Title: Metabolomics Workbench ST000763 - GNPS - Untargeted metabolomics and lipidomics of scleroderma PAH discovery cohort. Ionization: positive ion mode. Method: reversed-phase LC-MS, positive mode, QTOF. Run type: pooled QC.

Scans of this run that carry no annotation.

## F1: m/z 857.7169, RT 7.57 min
184.0732 17
799.6613 100
857.7065 35

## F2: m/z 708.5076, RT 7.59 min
439.2132 5
495.2602 33
495.2810 14
551.3176 5
551.3315 25
567.5498 26
607.3838 18
607.4028 32
663.4512 100
667.2180 18
667.2366 30
708.4970 75

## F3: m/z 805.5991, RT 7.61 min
143.1545 2
184.0713 2
335.3272 1
336.3282 1
385.2726 13
386.2793 15
420.3199 9
421.3272 7
508.2781 1
624.6047 1
643.6310 1
664.5753 8
787.5963 1
805.5898 100

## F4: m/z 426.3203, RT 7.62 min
86.0931 1
93.0726 1
162.9468 16
169.0918 2
222.0231 3
264.2608 4
264.2720 9
404.3139 2
404.3307 2
417.3144 26
426.3201 100

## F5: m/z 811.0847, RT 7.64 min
184.0780 10
626.5870 15
627.5869 73
628.5938 5
750.5718 11
750.6020 7
751.5829 100
752.5989 4

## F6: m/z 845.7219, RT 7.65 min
184.0733 19
787.6663 100
845.7171 19

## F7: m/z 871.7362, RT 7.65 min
184.0730 15
813.6800 100
871.7350 15

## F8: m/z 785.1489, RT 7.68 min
184.0737 100
264.2637 6
265.2708 5
504.3387 4
602.5313 9
604.5927 6
626.5567 9
643.6058 18
723.4963 8
723.5362 5
750.5638 20
756.5447 8
759.5505 5
759.5937 13
759.6361 5
760.5697 16
782.5679 26

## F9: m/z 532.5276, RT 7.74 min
143.0164 26
151.0962 15
329.2145 34
515.4125 100
532.5291 38

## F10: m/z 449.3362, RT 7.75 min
59.0636 92
283.1683 8
419.3342 15
449.3354 100

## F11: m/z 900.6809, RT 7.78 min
184.0728 14
813.6823 29
841.5906 4
842.6639 5
900.6767 100

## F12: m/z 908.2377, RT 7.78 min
184.0735 1
223.0605 2
266.9987 2
281.0507 6
297.0826 2
341.0168 6
355.0699 19
371.1004 20
429.0871 10
445.1184 15
503.1075 2
519.1271 1
521.1196 1
850.6628 8
908.2352 100

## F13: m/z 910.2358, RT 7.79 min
184.0722 1
223.0617 1
224.0611 1
266.9958 3
268.9974 1
281.0530 4
282.0522 2
283.0447 3
297.0814 2
341.0169 3
342.0194 2
343.0113 2
355.0703 11
356.0718 5
357.0698 7
371.1033 10
372.1027 4
373.1002 6
429.0883 4
430.0872 2
431.0911 4
445.1196 4
446.1187 4
447.1162 5
519.1429 1
851.6665 2
851.6960 3
910.2330 100

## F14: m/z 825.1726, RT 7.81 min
184.0744 63
396.2132 5
397.2224 5
641.6024 24
652.5859 11
652.6083 7
653.6085 23
684.5994 13
765.5992 20
776.5897 35
776.6176 8
777.5932 14
777.6141 6
795.6509 4
801.6979 4
809.6663 4
811.6715 12
812.6598 9
812.6880 4
813.6916 92
814.6831 100
814.7379 4
825.1677 61

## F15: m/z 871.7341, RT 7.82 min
184.0728 14
813.6818 100
871.7308 21

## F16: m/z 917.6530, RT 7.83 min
652.5952 4
776.5912 11
816.7178 3
832.6622 2
835.6639 44
917.6619 100

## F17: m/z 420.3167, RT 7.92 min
84.0838 3
162.9478 12
184.0750 1
250.2489 3
259.1505 3
264.2729 9
268.9837 4
282.9534 1
297.0147 10
313.0031 15
325.0439 17
337.2337 2
361.2310 3
406.3322 2
411.3036 5
411.3206 15
420.3227 100

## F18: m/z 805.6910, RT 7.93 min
143.1537 1
184.0739 11
185.0743 6
186.0781 6
187.0878 1
386.2917 1
413.2612 3
414.2647 3
415.2783 1
577.5214 1
622.4830 2
746.4827 1
750.5768 1
762.5504 2
787.6257 1
787.6658 1
801.6729 1
802.6934 1
803.6721 1
805.6908 100

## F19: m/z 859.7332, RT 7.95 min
184.0730 20
801.6807 100

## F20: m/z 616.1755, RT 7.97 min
498.1476 1
557.1625 11
616.1761 100

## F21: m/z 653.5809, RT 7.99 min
59.0630 19
88.1127 2
263.2440 1
264.2477 1
338.2806 3
339.2878 3
355.2866 5
355.3145 2
356.2894 5
356.3292 1
379.2849 4
380.2880 8
407.3199 1
408.3175 1
435.3441 3
464.3797 1
520.4596 1
548.4721 2
576.4958 4
576.5242 3
576.5815 7
577.5878 1
603.5296 3
617.5741 1
618.5365 3
618.5582 3
618.6093 1
653.5754 100

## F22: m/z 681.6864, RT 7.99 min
59.0624 16
60.0829 5
88.1131 28
496.2717 14
551.3300 5
552.3265 18
576.5689 13
594.5851 7
608.3915 24
664.4550 100
681.6816 83

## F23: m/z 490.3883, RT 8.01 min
83.0851 3
100.1136 60
149.0208 4
391.2805 4
490.3848 100

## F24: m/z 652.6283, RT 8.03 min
59.0622 14
88.1139 11
250.2539 4
263.2531 21
264.2621 7
333.2726 8
337.2730 18
353.2711 5
355.2763 11
355.2907 4
355.3115 11
369.3578 8
379.2881 53
381.3012 8
547.4517 13
576.5661 17
616.5936 52
617.5549 100
634.5891 40
634.6238 67
643.5146 14
643.5378 11

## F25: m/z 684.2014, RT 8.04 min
147.0659 1
207.0318 3
221.0835 5
266.9954 3
281.0516 3
295.1047 1
341.0168 19
355.0690 10
400.9834 3
429.0854 29
445.1203 1
489.0585 1
684.2002 100

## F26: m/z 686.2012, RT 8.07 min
207.0308 4
209.0413 1
221.0845 4
223.0721 1
267.0095 2
297.0926 1
341.0220 7
342.0195 8
343.0198 9
355.0648 8
356.0755 3
357.0500 1
357.0751 5
357.0980 2
371.1018 2
373.1098 1
429.0819 7
430.0805 4
430.0977 3
431.0665 2
431.0856 13
668.5780 1
668.6086 6
686.2007 100

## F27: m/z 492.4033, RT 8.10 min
102.1289 100
251.0485 8
307.1119 9
363.1646 17
383.0265 7
409.2171 15
419.2364 15
419.3614 21
475.2993 30
475.4092 6
492.4037 68

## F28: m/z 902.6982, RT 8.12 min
184.0736 12
815.6938 12
844.6796 1
902.6969 100

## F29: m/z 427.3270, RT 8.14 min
86.0984 1
118.9217 1
162.9452 13
184.0718 2
222.0213 5
240.0275 1
264.2674 12
383.1668 1
402.4048 1
404.3069 1
406.3374 4
418.3198 21
427.3273 100

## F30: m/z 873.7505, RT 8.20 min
184.0734 16
815.6976 100
873.7442 19

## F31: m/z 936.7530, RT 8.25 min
184.0733 6
851.6914 11
878.6960 100

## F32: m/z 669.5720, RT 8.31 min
59.0629 28
59.0736 6
279.0881 18
279.1214 8
279.1556 6
313.2724 11
369.3484 9
385.2743 5
413.2651 7
606.6113 34
616.1932 12
624.6242 9
633.6261 10
633.6449 6
651.5396 6
651.5735 12
651.6456 100
667.4495 9

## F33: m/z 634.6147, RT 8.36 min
248.2351 5
250.2509 6
262.2533 32
264.2686 11
280.2640 6
598.5851 11
616.6024 100
634.6081 69

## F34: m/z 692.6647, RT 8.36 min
59.0621 8
88.1144 2
280.2604 2
307.1959 4
315.2762 2
325.2759 1
339.2840 2
369.3498 12
390.3102 1
393.3289 1
454.4250 3
577.5117 20
616.6005 7
630.6161 1
647.6072 2
657.5580 5
657.6598 1
674.6414 6
675.5130 8
675.5498 2
675.6240 4
675.6545 1
692.6587 100

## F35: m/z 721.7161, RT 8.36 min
59.0640 4
88.1125 13
184.0739 7
264.2695 21
321.2063 5
369.3582 11
370.3516 13
404.3197 4
580.5299 24
586.5818 9
604.6007 100
606.5477 11
616.5970 8
616.6256 5
622.6091 38
630.6077 19
661.5058 7
721.7166 70

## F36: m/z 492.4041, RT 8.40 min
102.1289 100
363.1724 4
475.2970 10
492.4061 47

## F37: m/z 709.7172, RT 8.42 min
88.1142 36
264.2697 5
604.6025 20
622.6105 8
709.7155 100

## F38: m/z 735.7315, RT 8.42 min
88.1139 35
264.2689 4
612.6044 2
630.6161 23
648.6292 10
735.7321 100

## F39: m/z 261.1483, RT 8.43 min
98.9773 100
99.0040 5
99.9742 11
139.9994 19
141.0023 17
141.0442 25
153.0572 13
159.0351 22
159.9964 7
176.0757 14
201.0602 7
201.0997 22
202.0942 7
219.0502 12

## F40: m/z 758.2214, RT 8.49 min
147.0652 2
207.0313 2
221.0833 4
266.9983 1
281.0510 21
295.1023 1
326.9642 2
341.0176 10
355.0697 6
415.0367 7
429.0876 11
503.1060 17
758.2194 100

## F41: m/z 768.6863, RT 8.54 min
88.1129 16
89.1164 1
184.0745 7
282.2807 12
310.3004 4
332.2879 1
361.2752 4
363.2848 2
389.3051 7
495.4023 1
495.4211 1
514.3423 1
579.5237 6
579.5428 4
627.5353 10
686.5789 2
686.6093 1
706.6093 1
709.5312 5
750.5343 6
751.5634 5
766.2072 2
768.6790 100

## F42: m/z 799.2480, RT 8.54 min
59.0632 12
149.0196 4
184.0674 4
391.2822 6
392.2851 4
739.5504 4
799.2397 100

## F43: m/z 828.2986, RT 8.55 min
88.1123 16
184.0722 49
243.0820 5
264.2654 21
265.2708 11
437.1891 4
514.3389 9
603.5453 5
629.6558 7
630.6409 16
645.4995 15
646.6054 7
647.6523 33
648.6523 53
665.6523 8
670.6047 12
768.5443 16
768.5724 12
768.5934 36
769.5023 7
769.5493 7
809.6860 11
809.7119 23
810.6589 17
810.7141 100
828.3088 39

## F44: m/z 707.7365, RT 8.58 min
59.0634 49
102.1280 17
262.2477 34
278.2825 31
333.2797 30
334.2787 16
339.2957 21
385.3454 50
386.3357 17
386.3579 36
407.3281 14
408.3217 34
409.3317 15
410.3419 18
412.3570 15
433.3293 21
434.3415 21
520.4412 14
548.4736 38
574.4772 14
574.4977 18
602.5079 28
606.6176 63
630.6104 24
644.6394 100
662.6575 70
672.5609 30
690.5703 75

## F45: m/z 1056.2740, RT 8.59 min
223.0618 1
266.9964 1
281.0516 4
297.0834 1
341.0188 3
355.0695 12
371.1000 15
415.0242 1
429.0881 8
445.1197 12
503.1068 2
519.1362 2
1056.2727 100

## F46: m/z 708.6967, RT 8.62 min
59.0629 13
88.1119 5
165.0890 2
184.0720 2
264.2657 4
385.3370 2
386.3478 3
387.3524 5
411.3631 2
413.3493 2
434.3322 2
551.3276 9
593.5306 7
607.3978 6
607.4236 2
627.6195 5
631.5368 3
632.6467 2
645.6318 16
650.6467 3
663.4262 2
663.4652 4
663.6483 2
667.2645 3
673.5904 4
673.6362 5
690.6426 2
708.7004 100

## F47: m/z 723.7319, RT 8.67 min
88.1138 40
264.2685 3
369.3512 20
370.3552 27
618.6157 23
636.6280 10
688.5771 3
706.5860 2
723.7317 100

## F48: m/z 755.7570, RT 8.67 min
74.0986 24
88.1138 25
132.1384 4
184.0776 2
453.3443 7
454.3636 17
481.3730 4
618.6161 4
650.6373 13
654.6429 2
668.6646 14
670.6397 7
673.6164 9
673.6483 3
695.5645 7
755.7608 100

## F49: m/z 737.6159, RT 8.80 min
59.0646 5
88.1131 100
264.2695 8
432.2844 8
579.5284 15
620.6321 17
632.6361 57
638.6460 26
650.6429 28
652.5915 4
702.5793 22

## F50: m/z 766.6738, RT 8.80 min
88.1140 11
102.1288 6
103.1321 1
165.0940 1
184.0724 5
188.1437 2
308.3126 1
338.2106 2
369.3442 1
467.3776 1
493.3723 1
493.3947 1
577.5002 1
580.5351 1
581.5360 5
625.5016 1
651.5377 2
660.6274 1
684.6290 2
706.4825 2
706.6121 1
707.4926 1
707.5316 1
725.5496 2
730.5874 1
748.5601 1
749.5471 1
766.6665 100

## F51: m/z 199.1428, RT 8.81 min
57.9369 5
70.0670 4
71.9538 5
84.0818 6
87.0576 12
97.0423 9
98.9635 27
116.9477 12
139.0846 22
157.1021 12
157.1367 4
157.9738 45
158.0134 8
180.9778 6
181.1212 8
199.1428 100
